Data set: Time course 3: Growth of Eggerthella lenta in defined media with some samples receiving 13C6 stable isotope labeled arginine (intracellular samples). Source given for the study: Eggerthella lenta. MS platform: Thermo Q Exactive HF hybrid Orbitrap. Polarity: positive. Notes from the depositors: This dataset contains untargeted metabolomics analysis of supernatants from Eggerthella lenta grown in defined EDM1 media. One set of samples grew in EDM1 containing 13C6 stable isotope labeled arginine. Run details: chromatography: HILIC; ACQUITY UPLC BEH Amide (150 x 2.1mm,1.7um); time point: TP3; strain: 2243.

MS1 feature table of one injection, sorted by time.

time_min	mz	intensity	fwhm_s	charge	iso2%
5.84	214.150	2.3e5	6	-	-
5.84	214.142	1.4e5	4	-	-
5.84	99.512	4.4e4	9	-	-
5.84	446.260	4.3e4	4	-	-
5.84	227.220	3.9e4	6	-	-
5.86	158.020	4.7e4	11	-	-
5.87	214.067	2.4e5	13	-	-
5.87	72.937	2.1e5	18	-	-
5.87	60.058	9.6e4	4	-	-
5.87	214.977	7.3e4	7	-	-
5.87	224.013	5.2e4	18	-	-
5.87	214.045	4.2e4	4	-	-
5.89	235.119	5.1e5	3	-	-
5.89	143.959	1.7e5	19	-	-
5.89	276.147	1.7e5	10	-	-
5.89	314.850	1.1e5	43	-	-
5.89	214.119	9.8e4	5	-	-
5.89	277.139	5.6e4	9	-	-
5.89	214.040	5.1e4	6	-	-
5.89	324.184	4.3e4	27	-	-
5.89	142.004	1.9e5	18	-	-
5.89	358.208	9.0e4	6	-	-
5.89	197.168	8.7e4	13	-	-
5.89	145.109	7.9e4	3	-	-
5.89	402.234	6.1e4	7	-	-
5.89	223.054	5.3e4	66	-	-
5.89	106.050	4.5e4	8	-	-
5.90	112.051	1.0e5	4	-	-
5.90	214.057	8.8e4	7	-	-
5.90	195.123	6.9e4	7	-	-
5.90	196.117	6.1e4	5	-	-
5.90	218.084	4.0e4	33	-	-
5.92	292.176	1.1e5	3	-	-
5.92	213.975	4.9e4	31	-	-
5.92	186.113	4.1e4	3	-	-
5.93	77.039	6.3e5	7	-	-
5.93	70.065	3.4e5	29	1	-
5.93	214.146	3.2e5	15	1	-
5.93	198.180	2.0e5	6	-	-
5.93	196.160	1.9e5	18	-	-
